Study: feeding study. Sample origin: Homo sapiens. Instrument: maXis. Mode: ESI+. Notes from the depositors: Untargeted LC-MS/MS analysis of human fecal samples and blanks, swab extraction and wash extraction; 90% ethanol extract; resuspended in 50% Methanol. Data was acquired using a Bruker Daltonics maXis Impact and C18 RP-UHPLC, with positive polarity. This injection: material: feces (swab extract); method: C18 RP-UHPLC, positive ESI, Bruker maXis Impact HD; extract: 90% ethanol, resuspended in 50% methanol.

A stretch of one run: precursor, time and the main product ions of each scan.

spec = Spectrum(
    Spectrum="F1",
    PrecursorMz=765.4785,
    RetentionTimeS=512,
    m_z=[97.065, 117.090, 123.040, 131.070, 137.054, 139.072, 181.084, 195.097, 197.077, 209.079, 211.091, 237.110, 251.124, 255.120, 267.122, 269.136, 271.115, 295.151, 337.159, 385.179, 397.181, 403.192, 431.188, 441.206, 459.219, 729.463, 763.401, 765.475],
    h=[7, 5, 13, 9, 10, 5, 8, 7, 9, 8, 5, 7, 7, 8, 5, 5, 5, 6, 5, 7, 6, 5, 6, 6, 5, 9, 5, 100]
)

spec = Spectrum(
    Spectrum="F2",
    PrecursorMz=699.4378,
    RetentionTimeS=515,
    m_z=[97.064, 99.043, 123.041, 137.057, 157.120, 177.087, 181.084, 195.100, 197.078, 209.078, 211.093, 223.091, 237.109, 251.087, 253.101, 255.119, 267.118, 271.113, 281.132, 323.144, 329.156, 339.139, 381.189, 383.167, 397.180, 663.429, 663.925, 699.436],
    h=[6, 6, 20, 17, 6, 6, 8, 9, 19, 16, 9, 9, 15, 9, 7, 11, 8, 7, 6, 9, 8, 7, 8, 7, 8, 7, 8, 100]
)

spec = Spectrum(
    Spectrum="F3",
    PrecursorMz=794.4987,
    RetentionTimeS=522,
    m_z=[117.091, 121.061, 123.041, 123.079, 131.070, 137.056, 193.084, 195.098, 197.077, 209.080, 211.093, 223.091, 237.110, 251.124, 255.121, 271.113, 293.133, 311.145, 323.148, 329.154, 341.157, 387.194, 403.193, 437.218, 758.496, 758.981, 791.393, 794.495],
    h=[5, 4, 10, 7, 14, 9, 4, 5, 10, 6, 5, 6, 6, 4, 5, 4, 5, 5, 6, 5, 4, 4, 6, 4, 7, 7, 4, 100]
)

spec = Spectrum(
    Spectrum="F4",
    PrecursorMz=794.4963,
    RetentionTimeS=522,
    m_z=[97.064, 123.040, 131.069, 137.059, 138.063, 151.071, 181.082, 193.082, 195.098, 197.076, 209.076, 211.090, 237.108, 255.119, 267.118, 269.133, 271.116, 385.176, 387.200, 399.199, 403.192, 413.177, 415.187, 477.221, 758.485, 758.991, 759.487, 794.497],
    h=[5, 13, 9, 9, 4, 4, 8, 8, 6, 6, 10, 7, 10, 9, 6, 8, 6, 5, 5, 4, 7, 6, 6, 5, 5, 6, 5, 100]
)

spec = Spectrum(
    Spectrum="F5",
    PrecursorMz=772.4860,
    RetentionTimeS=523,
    m_z=[123.041, 123.077, 131.070, 137.057, 177.089, 181.082, 195.098, 197.078, 209.077, 223.090, 237.108, 253.102, 255.121, 267.117, 271.111, 283.113, 295.150, 311.145, 329.155, 341.152, 353.156, 385.176, 397.177, 399.197, 427.230, 736.473, 736.977, 772.482],
    h=[14, 5, 7, 5, 4, 8, 5, 10, 10, 7, 5, 6, 4, 8, 4, 6, 6, 4, 5, 5, 5, 6, 4, 5, 4, 9, 4, 100]
)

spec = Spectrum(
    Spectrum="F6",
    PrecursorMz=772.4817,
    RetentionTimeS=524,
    m_z=[123.042, 123.078, 137.057, 177.086, 179.066, 181.080, 193.081, 195.098, 197.078, 209.077, 221.114, 223.093, 225.072, 235.130, 237.109, 251.123, 253.103, 255.120, 267.122, 293.171, 329.156, 341.158, 369.184, 385.182, 415.188, 439.226, 737.473, 772.483],
    h=[19, 7, 14, 7, 9, 13, 8, 11, 18, 11, 8, 12, 7, 7, 17, 9, 7, 9, 8, 7, 7, 7, 9, 7, 8, 7, 7, 100]
)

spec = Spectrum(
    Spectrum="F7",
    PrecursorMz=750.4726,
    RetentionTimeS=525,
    m_z=[123.042, 131.071, 137.055, 137.097, 157.120, 177.086, 179.068, 181.080, 195.098, 197.077, 209.077, 223.092, 237.108, 251.121, 255.118, 265.100, 267.120, 269.133, 295.147, 329.151, 369.188, 385.180, 403.190, 441.203, 714.459, 714.963, 747.378, 750.468],
    h=[11, 9, 8, 6, 6, 7, 5, 7, 6, 11, 8, 9, 8, 5, 8, 6, 5, 5, 5, 7, 7, 6, 6, 7, 5, 5, 5, 100]
)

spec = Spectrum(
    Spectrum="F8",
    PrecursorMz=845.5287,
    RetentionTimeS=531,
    m_z=[117.091, 123.040, 123.078, 131.069, 137.056, 179.067, 179.102, 181.083, 195.096, 197.076, 209.076, 211.093, 235.129, 237.109, 255.117, 267.121, 269.133, 295.150, 351.176, 381.189, 385.185, 425.199, 427.224, 441.212, 443.226, 843.408, 843.460, 845.527],
    h=[5, 12, 7, 13, 8, 7, 5, 13, 5, 6, 5, 6, 5, 7, 7, 4, 4, 5, 5, 5, 5, 6, 6, 6, 8, 6, 5, 100]
)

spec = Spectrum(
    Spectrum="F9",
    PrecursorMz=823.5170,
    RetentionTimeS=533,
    m_z=[123.039, 123.080, 131.069, 137.056, 181.083, 193.081, 195.097, 197.075, 209.077, 211.094, 223.091, 237.108, 251.123, 255.120, 267.119, 269.138, 271.116, 311.146, 325.159, 329.152, 403.190, 415.190, 443.221, 477.229, 787.499, 788.007, 820.430, 823.515],
    h=[7, 4, 7, 6, 4, 4, 6, 5, 7, 4, 5, 4, 4, 6, 5, 4, 4, 4, 4, 5, 5, 4, 5, 4, 6, 6, 3, 100]
)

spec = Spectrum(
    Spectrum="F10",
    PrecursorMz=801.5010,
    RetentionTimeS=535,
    m_z=[123.041, 123.077, 131.070, 137.057, 179.066, 181.082, 193.081, 195.098, 197.077, 209.077, 211.094, 221.114, 223.092, 237.109, 251.126, 255.120, 295.150, 341.154, 385.181, 397.185, 399.195, 403.188, 441.203, 443.218, 455.223, 459.219, 765.496, 801.503],
    h=[17, 6, 5, 10, 6, 11, 8, 7, 13, 10, 7, 5, 6, 7, 6, 11, 6, 8, 7, 5, 6, 7, 6, 7, 5, 5, 6, 100]
)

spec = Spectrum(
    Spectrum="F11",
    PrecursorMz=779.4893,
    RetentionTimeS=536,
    m_z=[123.040, 123.080, 131.070, 137.056, 181.082, 193.081, 197.077, 209.076, 211.094, 235.130, 237.104, 251.125, 253.103, 255.120, 267.118, 281.138, 309.168, 329.155, 341.153, 351.174, 369.187, 381.187, 403.193, 415.191, 743.483, 777.367, 777.549, 779.489],
    h=[17, 11, 6, 11, 6, 6, 15, 10, 6, 5, 5, 8, 5, 7, 5, 6, 6, 7, 8, 5, 6, 8, 7, 8, 5, 6, 5, 100]
)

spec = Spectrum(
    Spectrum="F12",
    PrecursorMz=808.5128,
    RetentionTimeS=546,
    m_z=[123.042, 123.080, 131.069, 137.056, 139.074, 179.066, 181.080, 183.060, 195.096, 197.077, 209.075, 223.092, 237.110, 253.102, 255.117, 267.115, 269.134, 281.136, 283.111, 329.156, 353.159, 383.162, 397.177, 399.199, 403.191, 425.206, 443.221, 808.508],
    h=[9, 4, 4, 10, 5, 5, 8, 5, 5, 8, 7, 7, 5, 6, 6, 5, 4, 4, 5, 6, 5, 4, 5, 4, 5, 5, 9, 100]
)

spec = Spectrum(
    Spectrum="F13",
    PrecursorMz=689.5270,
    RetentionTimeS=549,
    m_z=[123.041, 123.116, 133.100, 135.115, 137.055, 147.115, 149.131, 179.102, 181.082, 197.076, 209.078, 209.150, 211.094, 243.207, 255.118, 261.184, 261.219, 279.229, 280.234, 297.240, 298.244, 313.157, 329.154, 339.265, 357.276, 358.279, 385.178, 387.196],
    h=[16, 5, 6, 6, 7, 6, 7, 5, 6, 7, 9, 6, 5, 8, 10, 7, 7, 100, 17, 12, 5, 6, 15, 10, 67, 21, 6, 5]
)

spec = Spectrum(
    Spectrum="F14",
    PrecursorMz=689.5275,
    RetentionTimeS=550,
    m_z=[95.084, 113.095, 123.039, 135.115, 137.055, 137.130, 147.114, 149.131, 151.147, 163.147, 195.096, 195.136, 197.077, 209.076, 209.150, 243.208, 255.117, 261.182, 261.217, 275.198, 279.229, 280.232, 297.239, 298.242, 329.154, 339.264, 357.275, 358.279],
    h=[8, 6, 9, 5, 5, 5, 6, 9, 5, 5, 4, 5, 5, 4, 5, 5, 6, 6, 8, 4, 100, 18, 13, 4, 8, 8, 63, 14]
)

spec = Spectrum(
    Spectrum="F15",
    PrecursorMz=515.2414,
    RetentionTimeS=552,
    m_z=[95.084, 121.099, 123.040, 123.080, 137.056, 139.073, 177.087, 179.066, 179.104, 181.082, 183.061, 193.082, 195.098, 197.075, 209.077, 223.091, 235.127, 237.107, 251.121, 253.102, 255.120, 267.117, 295.148, 311.141, 327.176, 383.198, 513.257, 515.242],
    h=[18, 17, 100, 54, 39, 19, 18, 33, 18, 52, 29, 23, 26, 45, 45, 25, 20, 56, 23, 30, 54, 37, 19, 19, 17, 18, 26, 22]
)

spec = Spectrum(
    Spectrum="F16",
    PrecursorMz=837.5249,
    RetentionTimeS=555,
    m_z=[99.079, 123.040, 123.079, 131.067, 137.055, 181.081, 195.097, 197.076, 209.073, 211.092, 223.090, 251.122, 253.141, 255.116, 269.136, 271.109, 277.141, 329.153, 341.152, 385.174, 403.189, 455.214, 459.213, 461.231, 801.515, 835.439, 835.532, 837.524],
    h=[5, 7, 4, 6, 10, 9, 4, 10, 11, 7, 7, 5, 5, 6, 4, 4, 4, 4, 4, 5, 5, 4, 4, 4, 5, 5, 4, 100]
)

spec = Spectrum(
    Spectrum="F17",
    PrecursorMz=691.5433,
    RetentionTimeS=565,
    m_z=[113.058, 123.040, 123.078, 131.069, 135.116, 137.056, 181.083, 193.118, 195.096, 197.077, 209.075, 237.106, 253.103, 255.118, 263.234, 281.245, 295.150, 299.255, 300.261, 311.144, 329.155, 339.264, 357.276, 358.278, 381.184, 385.178, 387.194, 403.190],
    h=[12, 33, 17, 15, 11, 13, 20, 11, 14, 22, 25, 13, 13, 27, 13, 37, 13, 25, 12, 12, 39, 11, 100, 23, 12, 29, 14, 15]
)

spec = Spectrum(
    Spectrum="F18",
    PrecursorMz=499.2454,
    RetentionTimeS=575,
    m_z=[97.064, 123.041, 123.079, 123.115, 137.056, 139.074, 165.049, 177.087, 179.065, 179.103, 181.081, 193.080, 195.096, 197.077, 207.095, 209.079, 223.090, 235.129, 237.105, 251.120, 253.101, 253.138, 255.116, 277.138, 295.149, 309.162, 497.263, 499.242],
    h=[24, 100, 26, 28, 48, 22, 22, 52, 32, 23, 65, 29, 50, 49, 24, 36, 36, 25, 54, 26, 33, 22, 43, 28, 42, 28, 27, 32]
)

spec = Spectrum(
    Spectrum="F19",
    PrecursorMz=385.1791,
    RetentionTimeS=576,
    m_z=[95.086, 109.061, 109.100, 113.059, 121.060, 121.100, 123.040, 123.079, 137.056, 138.062, 139.075, 163.106, 164.080, 177.088, 179.063, 179.102, 181.079, 183.061, 193.080, 195.096, 197.077, 209.076, 223.094, 237.107, 253.101, 255.116, 295.143, 385.173],
    h=[10, 10, 18, 13, 26, 10, 57, 29, 34, 12, 13, 13, 18, 18, 15, 13, 28, 35, 11, 19, 28, 15, 15, 31, 26, 100, 10, 13]
)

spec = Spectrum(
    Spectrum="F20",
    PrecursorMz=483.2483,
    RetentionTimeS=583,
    m_z=[95.083, 109.099, 121.099, 123.040, 123.078, 123.115, 137.057, 179.066, 181.080, 193.080, 195.096, 197.075, 209.075, 221.113, 223.091, 235.127, 237.107, 239.086, 251.123, 255.116, 267.116, 277.139, 293.133, 295.146, 351.173, 353.187, 481.234, 483.252],
    h=[21, 36, 24, 100, 52, 42, 48, 31, 51, 33, 36, 27, 55, 42, 42, 40, 69, 22, 25, 49, 28, 30, 20, 33, 28, 29, 34, 30]
)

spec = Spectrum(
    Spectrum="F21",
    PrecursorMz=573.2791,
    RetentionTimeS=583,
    m_z=[97.064, 123.040, 123.079, 125.019, 137.055, 165.087, 179.066, 179.102, 181.082, 195.096, 197.075, 209.074, 211.091, 237.108, 251.122, 253.102, 255.115, 267.118, 269.132, 295.147, 297.126, 311.143, 311.175, 313.160, 329.154, 571.296, 571.463, 573.278],
    h=[25, 100, 28, 26, 44, 30, 25, 24, 84, 53, 79, 32, 51, 53, 27, 26, 73, 35, 31, 38, 24, 28, 23, 35, 97, 25, 86, 28]
)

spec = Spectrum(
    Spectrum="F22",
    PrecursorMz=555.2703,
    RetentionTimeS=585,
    m_z=[123.040, 123.079, 123.115, 137.056, 177.086, 179.102, 181.080, 193.081, 195.096, 197.076, 209.077, 223.089, 235.127, 237.106, 251.122, 253.098, 255.117, 267.117, 293.170, 295.111, 295.144, 309.125, 309.164, 311.143, 313.160, 551.626, 552.627, 553.284],
    h=[100, 25, 26, 40, 26, 29, 71, 35, 45, 25, 43, 37, 27, 64, 33, 25, 48, 38, 28, 35, 38, 32, 30, 44, 31, 24, 62, 27]
)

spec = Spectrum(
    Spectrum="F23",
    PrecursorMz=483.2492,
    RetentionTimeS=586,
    m_z=[109.100, 121.060, 123.040, 123.079, 137.056, 139.073, 165.051, 177.085, 181.082, 193.079, 195.095, 197.075, 209.074, 223.092, 235.127, 237.107, 239.085, 251.121, 253.102, 255.118, 265.102, 267.116, 277.139, 293.130, 295.146, 351.174, 481.266, 483.253],
    h=[23, 30, 100, 52, 43, 25, 23, 33, 64, 30, 29, 28, 64, 33, 28, 76, 24, 34, 23, 28, 26, 29, 23, 27, 28, 32, 39, 26]
)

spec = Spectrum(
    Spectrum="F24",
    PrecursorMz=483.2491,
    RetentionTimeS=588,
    m_z=[107.085, 123.039, 123.080, 123.117, 137.055, 137.095, 151.072, 163.070, 165.086, 177.087, 179.102, 181.081, 183.059, 193.081, 195.098, 209.075, 223.093, 235.127, 237.107, 251.121, 255.117, 267.117, 277.135, 295.146, 323.143, 351.174, 481.237, 483.252],
    h=[30, 100, 34, 27, 52, 31, 27, 26, 29, 41, 34, 45, 24, 47, 37, 53, 58, 46, 63, 28, 47, 40, 37, 27, 25, 27, 46, 38]
)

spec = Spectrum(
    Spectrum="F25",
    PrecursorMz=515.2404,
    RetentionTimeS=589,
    m_z=[97.063, 121.061, 121.100, 123.040, 123.079, 137.055, 139.072, 179.066, 179.103, 181.081, 183.061, 193.081, 195.098, 197.076, 209.075, 211.093, 223.091, 235.128, 237.107, 251.122, 253.101, 255.116, 267.116, 271.111, 283.258, 311.142, 325.159, 513.265],
    h=[30, 22, 23, 100, 30, 45, 26, 28, 27, 57, 26, 33, 39, 48, 42, 30, 20, 18, 47, 37, 18, 44, 29, 22, 23, 22, 28, 27]
)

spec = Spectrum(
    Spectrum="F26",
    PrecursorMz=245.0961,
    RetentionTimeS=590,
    m_z=[93.068, 95.081, 97.063, 105.070, 107.058, 109.063, 111.041, 115.075, 123.079, 124.085, 138.098, 148.085, 161.095, 161.133, 165.088, 165.114, 245.097],
    h=[6, 5, 16, 8, 15, 6, 6, 8, 24, 100, 6, 16, 5, 6, 6, 7, 32]
)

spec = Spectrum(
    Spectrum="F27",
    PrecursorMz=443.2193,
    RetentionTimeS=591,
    m_z=[95.085, 109.064, 109.098, 123.040, 123.079, 123.115, 125.058, 135.117, 137.056, 137.094, 165.090, 177.087, 179.064, 179.101, 181.082, 183.060, 195.097, 197.076, 209.075, 235.127, 237.107, 237.139, 251.124, 255.117, 295.147, 311.140, 441.243, 443.218],
    h=[26, 19, 25, 100, 43, 21, 17, 18, 41, 18, 26, 27, 24, 26, 66, 33, 32, 49, 30, 38, 41, 23, 25, 52, 22, 35, 28, 18]
)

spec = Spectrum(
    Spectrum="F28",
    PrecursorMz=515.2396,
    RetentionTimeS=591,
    m_z=[97.064, 99.043, 123.040, 123.079, 137.055, 165.052, 165.087, 169.083, 177.086, 179.065, 181.081, 193.080, 195.098, 197.076, 209.077, 223.091, 237.105, 251.120, 253.100, 253.138, 255.116, 267.117, 269.130, 283.259, 311.142, 325.157, 512.500, 513.265],
    h=[30, 28, 100, 35, 42, 23, 21, 21, 26, 34, 54, 21, 47, 41, 45, 34, 38, 21, 21, 27, 48, 41, 20, 21, 25, 26, 29, 29]
)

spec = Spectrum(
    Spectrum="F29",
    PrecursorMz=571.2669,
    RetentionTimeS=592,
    m_z=[123.040, 123.079, 125.019, 137.056, 165.051, 177.088, 179.100, 181.081, 183.061, 193.080, 195.097, 197.075, 209.076, 211.092, 221.113, 223.089, 237.106, 251.122, 255.117, 267.115, 269.131, 295.148, 307.148, 311.146, 313.156, 325.159, 329.153, 569.294],
    h=[100, 30, 23, 45, 27, 31, 24, 69, 29, 29, 40, 67, 67, 30, 27, 39, 43, 27, 56, 57, 27, 44, 24, 24, 39, 32, 75, 24]
)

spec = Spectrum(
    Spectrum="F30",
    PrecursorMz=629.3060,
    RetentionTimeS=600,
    m_z=[97.063, 123.041, 123.078, 137.055, 177.087, 179.066, 181.081, 195.097, 197.076, 209.075, 211.091, 223.093, 235.128, 237.107, 251.120, 253.103, 253.138, 255.118, 267.117, 295.149, 311.143, 313.160, 323.144, 325.160, 329.154, 341.153, 627.318, 629.312],
    h=[23, 100, 31, 48, 24, 25, 63, 31, 43, 49, 29, 24, 22, 30, 22, 25, 22, 47, 22, 28, 27, 23, 23, 25, 92, 33, 31, 28]
)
